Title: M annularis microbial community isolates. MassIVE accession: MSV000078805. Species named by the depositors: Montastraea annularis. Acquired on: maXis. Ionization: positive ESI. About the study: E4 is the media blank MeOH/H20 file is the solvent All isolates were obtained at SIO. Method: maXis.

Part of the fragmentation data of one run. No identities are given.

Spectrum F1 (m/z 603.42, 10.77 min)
226.48,27%
226.95,31%
265.97,30%
281.35,36%
382.83,54%
404.08,26%
453.08,26%
465.23,32%
467.21,33%
469.92,31%
487.93,32%
512.83,26%
518.15,29%
518.32,38%
525.77,33%
536.15,27%
566.35,40%
575.81,29%
600.92,27%
601.38,39%
601.85,29%
603.41,100%

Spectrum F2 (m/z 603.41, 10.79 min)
121.10,28%
234.81,30%
240.92,29%
265.97,42%
321.12,35%
362.86,37%
375.24,38%
422.83,30%
423.87,35%
450.97,32%
458.27,30%
490.84,38%
518.80,32%
522.78,38%
532.99,37%
543.83,29%
557.40,38%
557.48,37%
559.75,37%
601.30,32%
601.46,98%
603.41,100%

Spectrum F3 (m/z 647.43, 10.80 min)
146.85,31%
224.82,28%
226.95,23%
246.18,27%
330.89,59%
372.89,27%
378.89,25%
440.97,23%
477.31,27%
491.82,25%
517.79,25%
520.78,25%
542.79,25%
580.76,25%
584.76,24%
584.81,36%
605.91,25%
612.40,24%
644.41,30%
645.49,100%
647.43,82%
647.51,25%

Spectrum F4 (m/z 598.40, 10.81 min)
127.04,64%
226.95,100%
232.63,76%
242.90,70%
243.96,60%
280.91,61%
322.86,63%
346.86,72%
361.85,66%
365.11,63%
374.91,61%
420.81,57%
506.87,66%
519.59,60%
531.79,66%
532.19,76%
546.29,61%
554.79,66%
591.19,61%
595.38,76%
595.74,70%
598.38,58%

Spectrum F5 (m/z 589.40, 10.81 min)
158.39,68%
158.97,48%
226.94,35%
240.91,38%
280.91,41%
342.85,37%
363.04,43%
394.50,36%
438.84,43%
459.32,37%
474.82,39%
492.78,45%
498.84,40%
525.46,61%
528.79,37%
586.93,60%
587.37,37%
587.41,76%
587.45,46%
589.39,100%
589.43,37%
589.64,44%

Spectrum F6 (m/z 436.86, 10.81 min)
98.99,32%
99.15,29%
99.77,20%
149.65,39%
226.96,27%
227.21,34%
239.93,32%
243.01,27%
260.56,20%
265.96,44%
287.36,23%
322.87,27%
370.86,25%
388.85,26%
392.85,41%
398.85,54%
420.81,24%
422.17,24%
422.81,31%
434.28,28%
435.17,31%
437.23,100%

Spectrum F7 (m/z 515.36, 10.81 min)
158.96,43%
194.96,57%
226.96,58%
238.88,41%
242.93,54%
243.92,53%
243.94,44%
305.15,53%
307.52,40%
330.93,52%
350.43,46%
400.85,49%
430.92,42%
448.82,39%
451.82,45%
452.82,38%
453.91,35%
471.37,43%
505.77,40%
513.38,73%
513.41,75%
515.35,100%

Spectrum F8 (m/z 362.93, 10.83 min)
101.39,9%
117.04,26%
153.13,22%
158.96,55%
173.10,21%
206.69,34%
226.95,100%
227.06,10%
227.09,7%
227.95,21%
282.88,25%
300.89,43%
301.88,19%
306.25,18%
316.85,21%
361.15,21%
361.21,28%
363.19,22%
363.26,46%
363.30,11%

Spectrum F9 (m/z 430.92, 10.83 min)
98.17,39%
137.02,33%
158.97,33%
169.67,15%
182.89,30%
197.98,30%
226.95,100%
227.14,18%
227.95,34%
228.96,42%
247.37,18%
304.86,23%
311.29,33%
312.29,41%
340.84,17%
362.86,25%
368.87,28%
384.83,25%
416.80,31%
429.31,78%
429.39,23%
431.26,24%

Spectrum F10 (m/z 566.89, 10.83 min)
107.96,29%
158.96,26%
159.96,25%
174.96,38%
226.95,67%
322.87,44%
324.87,31%
382.84,29%
383.83,38%
390.84,30%
430.91,100%
444.55,26%
458.84,29%
459.84,28%
460.81,78%
476.84,26%
507.73,27%
532.37,29%
543.14,33%
554.43,29%
563.85,41%
565.21,42%

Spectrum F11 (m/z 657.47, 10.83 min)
135.12,31%
175.13,44%
304.98,27%
311.26,48%
320.86,29%
347.22,100%
348.01,34%
348.22,31%
348.61,27%
362.86,27%
386.82,31%
404.25,34%
434.14,29%
456.04,29%
472.87,36%
520.85,29%
594.81,36%
598.79,37%
612.83,28%
655.40,28%
657.35,37%
657.47,84%

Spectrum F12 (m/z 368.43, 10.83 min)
122.67,9%
155.10,18%
160.11,16%
220.94,18%
230.10,25%
240.92,24%
252.87,15%
269.87,25%
270.93,16%
284.28,19%
285.13,12%
288.91,14%
301.21,16%
301.94,16%
345.21,13%
356.44,17%
366.37,16%
366.91,13%
368.27,18%
368.43,100%
368.49,25%

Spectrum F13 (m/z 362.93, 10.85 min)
100.55,10%
158.97,46%
159.97,22%
198.00,17%
218.06,24%
226.95,100%
272.94,15%
282.87,23%
300.88,27%
322.14,17%
325.87,10%
359.24,8%
360.28,13%
360.36,13%
361.16,12%
363.22,11%
363.29,15%

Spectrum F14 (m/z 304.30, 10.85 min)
98.72,22%
103.93,18%
132.24,13%
200.86,22%
206.98,12%
212.24,26%
213.24,15%
235.62,18%
249.14,16%
258.89,14%
267.98,15%
276.37,5%
285.81,8%
289.21,13%
300.54,4%
302.21,22%
304.30,100%

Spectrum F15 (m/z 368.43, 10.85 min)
180.14,45%
184.89,40%
192.69,40%
198.00,50%
206.10,36%
228.11,37%
238.10,35%
240.92,45%
252.53,27%
252.88,29%
268.27,39%
271.89,32%
279.96,53%
280.90,61%
284.30,71%
301.22,49%
302.87,32%
324.32,29%
328.17,28%
329.25,35%
366.37,45%
368.43,100%

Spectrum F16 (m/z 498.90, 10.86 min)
109.07,26%
153.18,33%
158.97,41%
159.96,27%
226.95,100%
227.96,24%
300.89,26%
302.89,24%
308.87,28%
362.92,33%
388.85,24%
390.85,29%
399.86,28%
420.83,27%
430.91,37%
436.88,24%
438.85,24%
455.12,29%
496.30,29%
496.32,76%
497.24,23%
497.33,44%

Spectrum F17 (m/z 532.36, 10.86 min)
118.12,62%
226.96,53%
242.93,53%
243.94,50%
270.98,58%
325.81,60%
362.92,88%
378.85,67%
380.80,65%
382.84,58%
460.79,58%
463.26,57%
467.80,58%
467.87,62%
483.88,60%
486.86,52%
496.33,100%
497.32,63%
529.44,70%
530.41,75%
532.35,100%
532.38,73%

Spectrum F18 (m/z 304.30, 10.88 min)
103.63,17%
149.12,14%
161.10,17%
163.00,11%
167.07,16%
168.44,15%
168.55,4%
212.24,15%
243.88,7%
301.42,15%
301.71,11%
304.15,17%
304.26,10%
304.30,100%
304.35,6%

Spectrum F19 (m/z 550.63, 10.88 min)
126.07,10%
186.08,16%
265.96,13%
298.34,14%
324.86,13%
374.67,16%
441.30,12%
445.83,15%
452.25,12%
458.83,12%
484.44,10%
502.84,10%
517.16,12%
547.33,13%
547.45,13%
548.28,13%
548.36,12%
548.61,10%
548.82,13%
550.31,12%
550.63,100%
550.69,13%

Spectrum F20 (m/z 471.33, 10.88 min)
129.99,49%
204.10,70%
226.94,42%
247.07,47%
268.04,52%
358.24,54%
403.30,57%
409.88,41%
414.82,49%
423.78,42%
426.30,46%
438.31,52%
468.23,49%
468.34,65%
468.81,51%
469.33,65%
469.36,42%
469.40,100%
471.11,64%
471.33,81%
471.43,45%
471.64,42%

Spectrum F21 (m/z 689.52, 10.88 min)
132.99,59%
340.85,71%
354.87,57%
412.24,67%
444.77,61%
456.31,54%
462.82,62%
488.90,61%
498.27,100%
523.34,62%
529.16,59%
557.85,67%
559.70,59%
589.88,56%
595.82,59%
596.47,61%
609.29,84%
627.85,59%
643.86,56%
686.43,57%
687.62,59%
689.52,97%

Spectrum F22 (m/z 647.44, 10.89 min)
129.99,41%
158.96,42%
240.92,34%
241.92,39%
308.91,36%
352.87,33%
362.92,41%
379.92,33%
404.85,32%
422.83,33%
429.13,35%
446.86,32%
460.79,33%
531.09,32%
549.82,39%
557.83,34%
644.42,37%
644.55,32%
644.90,58%
645.39,39%
645.50,33%
647.44,100%

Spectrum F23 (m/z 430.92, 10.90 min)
123.94,22%
158.96,18%
204.39,19%
226.95,100%
227.95,23%
260.04,17%
279.91,23%
282.87,19%
297.00,20%
300.88,16%
320.86,19%
344.86,15%
362.93,34%
364.85,17%
368.86,33%
370.87,17%
371.16,15%
386.86,17%
429.31,20%
430.78,16%
431.19,18%
431.31,20%

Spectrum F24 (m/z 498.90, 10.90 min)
127.50,25%
158.98,28%
186.71,23%
226.58,32%
226.95,100%
243.46,31%
256.90,22%
265.97,31%
294.94,29%
320.87,24%
322.86,26%
324.89,35%
362.93,75%
363.21,22%
368.87,27%
390.85,52%
455.12,33%
466.32,27%
496.33,35%
497.27,35%
497.32,30%
498.81,42%

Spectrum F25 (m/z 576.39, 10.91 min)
158.97,31%
240.92,60%
268.85,28%
271.89,28%
312.87,34%
368.88,31%
371.16,29%
381.34,31%
399.18,37%
432.86,36%
437.87,30%
441.33,43%
442.90,38%
444.87,30%
454.84,37%
496.84,28%
533.81,28%
534.85,54%
573.39,30%
573.43,40%
574.38,28%
576.39,100%

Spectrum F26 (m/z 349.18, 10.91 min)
108.08,31%
174.17,5%
197.97,41%
234.90,12%
262.19,25%
265.00,10%
284.88,17%
300.92,40%
347.30,16%
349.18,100%
349.29,42%

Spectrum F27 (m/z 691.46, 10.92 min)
115.08,43%
160.00,47%
216.70,34%
263.04,36%
288.93,39%
335.98,59%
342.23,60%
398.24,37%
410.24,39%
419.14,43%
420.80,38%
422.93,46%
498.78,48%
513.75,39%
557.25,37%
592.85,36%
609.74,46%
629.77,42%
637.78,46%
688.51,35%
689.56,40%
691.47,100%

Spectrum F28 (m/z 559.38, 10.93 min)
226.95,60%
245.89,57%
248.17,69%
270.98,97%
295.94,93%
300.88,71%
308.94,59%
325.89,56%
334.02,64%
378.90,76%
383.83,57%
400.90,76%
402.79,63%
422.84,60%
458.85,57%
511.83,64%
512.87,100%
556.43,57%
557.44,90%
559.19,56%
559.38,79%
559.39,76%

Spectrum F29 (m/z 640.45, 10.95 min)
225.11,35%
226.95,43%
233.18,39%
281.22,35%
283.27,42%
284.57,42%
350.22,37%
371.16,41%
390.86,57%
392.86,35%
412.84,41%
413.85,34%
420.89,39%
433.59,36%
470.18,42%
504.84,46%
507.17,35%
546.74,38%
549.81,35%
579.14,38%
595.73,40%
640.44,100%

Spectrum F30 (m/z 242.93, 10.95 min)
106.95,44%
107.96,14%
115.89,42%
183.09,100%
194.42,17%
197.10,33%
201.15,59%
215.16,51%
221.85,42%
222.01,40%
240.89,6%
240.94,43%
241.18,81%

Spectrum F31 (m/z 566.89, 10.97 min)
158.96,85%
169.38,38%
184.89,38%
226.95,96%
258.27,32%
278.91,32%
288.93,30%
292.44,38%
294.94,30%
313.90,35%
323.87,46%
362.86,38%
362.93,61%
367.04,41%
386.79,43%
402.47,50%
430.92,100%
437.89,39%
478.77,36%
502.87,36%
524.81,39%
531.68,43%

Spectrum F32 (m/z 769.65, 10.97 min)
164.66,35%
184.07,32%
226.94,44%
362.92,31%
428.33,34%
432.78,29%
433.87,31%
487.78,32%
498.90,58%
596.78,30%
605.08,27%
613.04,35%
619.41,35%
633.45,45%
696.42,44%
702.49,40%
704.47,28%
704.52,29%
710.57,100%
711.58,41%
726.47,31%
769.64,70%

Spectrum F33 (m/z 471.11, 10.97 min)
129.99,27%
200.87,33%
221.97,33%
238.02,30%
264.92,28%
265.96,25%
267.97,32%
268.77,28%
270.98,30%
304.24,43%
354.02,30%
359.89,29%
366.85,28%
422.79,36%
430.39,26%
468.34,33%
469.30,29%
469.34,41%
469.38,60%
471.11,100%
471.17,27%
471.33,78%

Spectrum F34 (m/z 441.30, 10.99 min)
135.01,42%
204.07,42%
222.91,64%
236.32,50%
236.99,58%
238.88,65%
238.95,51%
240.92,77%
241.92,50%
262.91,42%
308.91,100%
313.28,48%
325.90,66%
326.89,51%
330.90,48%
350.12,53%
371.16,62%
373.18,45%
438.78,62%
439.25,43%
439.34,50%
441.30,85%

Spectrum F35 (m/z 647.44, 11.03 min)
164.92,35%
200.93,32%
222.90,35%
272.47,34%
278.90,31%
312.87,35%
321.87,44%
371.17,30%
378.90,43%
429.87,39%
444.88,42%
502.80,40%
512.87,37%
516.80,32%
534.84,49%
558.80,33%
559.81,33%
567.74,40%
645.47,52%
645.54,34%
647.43,100%
647.51,40%

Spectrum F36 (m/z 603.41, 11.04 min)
165.02,28%
197.98,30%
198.98,28%
203.10,30%
276.75,25%
300.88,29%
357.13,23%
403.96,26%
420.85,28%
430.91,23%
437.21,23%
467.31,26%
490.30,28%
517.37,26%
560.34,27%
582.30,28%
600.38,29%
600.45,26%
601.37,39%
601.46,68%
601.55,24%
603.40,100%

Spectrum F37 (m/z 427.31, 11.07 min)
140.96,23%
158.97,59%
168.36,34%
173.00,31%
190.89,23%
210.09,33%
222.13,31%
222.91,29%
226.95,100%
238.88,28%
304.31,30%
328.89,25%
331.26,31%
333.24,28%
360.86,25%
361.84,38%
362.54,39%
362.92,26%
381.32,25%
425.29,42%
425.38,30%
427.31,34%

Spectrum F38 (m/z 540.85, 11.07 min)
129.93,39%
129.99,97%
197.98,51%
226.97,67%
360.88,46%
401.96,46%
402.96,41%
412.79,40%
429.88,43%
441.32,61%
441.43,49%
474.98,73%
476.83,47%
494.80,49%
503.32,59%
505.82,46%
509.23,46%
538.24,50%
538.29,47%
540.83,47%
540.86,100%
540.99,64%

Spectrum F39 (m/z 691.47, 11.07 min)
226.96,87%
348.16,54%
359.17,42%
372.88,40%
392.25,43%
404.82,38%
420.91,35%
435.25,46%
474.94,43%
493.32,46%
550.33,46%
556.85,36%
580.75,38%
580.89,40%
610.75,48%
620.40,38%
624.49,41%
688.42,47%
688.49,37%
689.52,100%
691.47,60%
691.53,42%

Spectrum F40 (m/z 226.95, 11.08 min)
98.97,15%
109.07,59%
129.05,48%
140.17,7%
143.09,35%
143.96,36%
144.96,40%
158.97,65%
161.97,46%
183.09,36%
184.99,36%
185.12,21%
195.09,33%
197.11,51%
200.97,36%
201.97,26%
212.76,35%
217.01,18%
227.07,31%
227.15,100%

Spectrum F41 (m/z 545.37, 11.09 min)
202.49,61%
205.06,46%
216.92,56%
240.92,34%
298.34,51%
302.33,40%
322.87,38%
343.15,41%
439.48,53%
451.25,46%
453.85,38%
480.24,46%
483.75,38%
496.18,39%
498.79,36%
499.36,34%
501.85,41%
542.86,46%
543.40,74%
545.37,100%
545.42,34%
545.49,34%

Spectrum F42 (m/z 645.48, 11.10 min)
183.63,65%
222.91,65%
249.16,65%
255.23,71%
284.85,65%
346.85,62%
355.95,65%
371.15,67%
422.83,90%
469.94,68%
493.82,76%
501.34,62%
512.88,59%
536.79,75%
556.32,67%
578.78,63%
629.07,65%
641.82,62%
642.43,63%
642.46,62%
645.48,100%
645.54,67%

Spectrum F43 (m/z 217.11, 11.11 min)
106.89,13%
111.96,2%
115.74,8%
117.93,11%
122.05,13%
132.08,10%
133.96,8%
138.02,9%
149.13,19%
160.12,14%
161.02,14%
161.05,13%
168.09,4%
187.25,11%
200.93,13%
215.13,5%
215.16,13%
217.06,6%
217.11,100%
217.17,8%

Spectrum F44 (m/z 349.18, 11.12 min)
121.06,25%
214.99,29%
216.58,3%
279.11,27%
281.01,15%
302.88,16%
311.13,24%
347.14,20%
347.19,23%
349.02,9%
349.10,24%
349.18,100%
349.24,15%
349.29,13%

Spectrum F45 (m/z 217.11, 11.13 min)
113.11,11%
129.30,16%
142.08,7%
198.63,6%
200.93,13%
201.11,4%
215.12,16%
217.11,100%

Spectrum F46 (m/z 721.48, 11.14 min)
116.07,40%
211.21,38%
218.20,45%
317.18,44%
349.92,43%
399.27,47%
403.82,40%
428.89,39%
430.91,39%
468.30,49%
482.26,49%
519.82,36%
550.30,38%
557.26,49%
566.16,36%
608.77,42%
612.77,40%
655.42,38%
718.48,62%
718.68,36%
719.32,41%
721.48,100%

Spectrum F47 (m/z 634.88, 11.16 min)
135.00,22%
168.91,21%
226.95,37%
227.96,21%
294.94,25%
303.85,22%
308.91,25%
362.93,86%
363.95,23%
405.85,21%
430.91,100%
435.07,21%
446.25,20%
469.33,24%
521.85,20%
553.79,20%
555.77,25%
574.81,25%
603.42,32%
609.76,21%
631.09,23%
635.14,22%

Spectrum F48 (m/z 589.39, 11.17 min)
129.99,38%
135.02,42%
182.90,34%
187.78,51%
226.96,39%
252.88,35%
322.87,37%
383.84,49%
398.85,36%
419.16,33%
425.49,41%
437.20,41%
458.84,48%
474.85,38%
500.85,40%
514.28,51%
524.81,38%
550.49,51%
586.49,56%
587.41,56%
589.42,100%
589.76,44%

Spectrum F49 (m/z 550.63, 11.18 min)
195.09,16%
226.95,15%
243.94,15%
298.35,20%
298.76,12%
298.93,14%
315.19,20%
321.74,12%
344.99,13%
366.86,15%
385.23,18%
388.85,21%
456.31,15%
509.25,14%
547.36,15%
547.41,12%
548.21,13%
548.33,17%
548.83,18%
550.35,14%
550.49,14%
550.63,100%

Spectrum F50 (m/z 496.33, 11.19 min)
158.96,50%
158.97,35%
226.95,100%
226.99,21%
287.03,18%
290.04,24%
294.94,33%
302.88,16%
305.92,18%
322.85,17%
357.14,19%
362.93,38%
363.80,17%
368.88,16%
369.86,16%
426.14,23%
430.91,23%
453.25,18%
494.35,16%
494.56,26%
496.33,22%
496.44,18%

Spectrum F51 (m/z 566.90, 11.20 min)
226.95,100%
228.95,30%
289.24,41%
294.94,48%
296.95,29%
300.89,30%
311.31,32%
323.86,32%
341.88,33%
362.86,31%
362.93,78%
363.93,31%
397.29,30%
407.84,33%
411.12,33%
430.92,55%
430.92,72%
438.86,31%
458.84,33%
563.36,29%
564.60,29%
565.35,33%

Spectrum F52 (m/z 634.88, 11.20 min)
146.16,25%
226.95,100%
239.00,31%
307.49,21%
339.94,26%
362.92,62%
410.80,27%
423.78,30%
430.84,23%
430.91,51%
434.91,24%
465.14,24%
483.91,21%
510.80,21%
546.92,22%
566.78,21%
590.82,20%
596.87,28%
614.06,29%
631.44,34%
632.87,19%
634.59,21%

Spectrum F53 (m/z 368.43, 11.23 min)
96.58,14%
134.49,20%
191.98,12%
222.94,22%
230.98,9%
252.88,14%
257.41,28%
283.28,11%
298.92,7%
300.89,19%
301.20,11%
301.88,15%
302.89,13%
303.16,12%
325.25,15%
338.49,13%
339.18,12%
366.14,24%
366.39,17%
368.21,14%
368.43,100%
368.53,13%

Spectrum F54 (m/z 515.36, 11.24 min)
226.95,26%
242.93,16%
309.99,14%
311.91,15%
311.94,19%
311.96,14%
313.87,18%
381.29,16%
390.13,15%
400.84,17%
406.83,13%
429.92,16%
447.90,17%
448.23,14%
450.11,15%
451.81,13%
468.83,17%
471.86,15%
512.32,15%
512.45,14%
513.41,24%
515.35,100%

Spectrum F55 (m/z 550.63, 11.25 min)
105.98,8%
175.96,9%
228.91,8%
232.50,12%
264.90,13%
266.87,8%
270.96,10%
308.94,10%
322.87,11%
324.84,8%
371.93,10%
416.91,10%
420.82,10%
437.92,8%
467.85,14%
478.47,11%
478.85,11%
502.82,9%
547.21,10%
548.19,8%
548.84,8%
550.63,100%

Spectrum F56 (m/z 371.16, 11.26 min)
126.90,40%
129.99,31%
148.69,24%
169.64,19%
174.73,34%
216.92,29%
238.91,34%
247.40,22%
256.89,11%
265.98,19%
305.96,10%
313.18,26%
368.43,32%
369.20,13%
369.26,29%
369.31,34%
369.43,100%
371.16,59%
371.27,26%
371.31,24%
371.48,7%

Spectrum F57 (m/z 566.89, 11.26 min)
158.97,36%
182.90,42%
226.95,72%
240.91,35%
294.74,36%
294.94,72%
302.86,41%
304.97,56%
309.98,39%
362.93,100%
382.84,37%
388.84,38%
430.91,56%
431.92,36%
451.83,44%
496.30,33%
496.34,37%
502.83,40%
533.30,43%
548.02,42%
563.71,55%
563.85,37%

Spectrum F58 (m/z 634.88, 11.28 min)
129.90,22%
135.00,28%
158.97,26%
181.11,23%
181.37,23%
225.15,25%
226.95,100%
227.98,21%
294.94,26%
341.12,22%
361.27,23%
362.93,34%
363.94,27%
426.14,22%
430.92,45%
491.96,22%
518.86,22%
598.90,36%
631.43,28%
632.12,22%
632.44,38%
632.50,22%

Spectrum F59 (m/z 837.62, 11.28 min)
143.04,48%
197.97,53%
226.95,100%
236.15,59%
343.23,49%
402.80,53%
442.82,50%
444.81,52%
526.76,56%
526.81,50%
548.25,48%
567.04,56%
624.32,51%
634.86,59%
702.48,49%
710.57,68%
763.26,61%
773.73,51%
773.80,48%
773.91,53%
837.55,87%
837.60,60%

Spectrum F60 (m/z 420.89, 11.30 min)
148.12,28%
214.96,35%
218.91,34%
220.93,40%
222.91,46%
240.92,62%
244.95,31%
255.93,36%
308.91,100%
330.88,32%
335.23,31%
352.17,28%
354.91,29%
360.26,41%
361.27,45%
363.74,27%
376.94,31%
400.81,41%
419.17,31%
419.26,51%
419.29,40%
421.21,39%
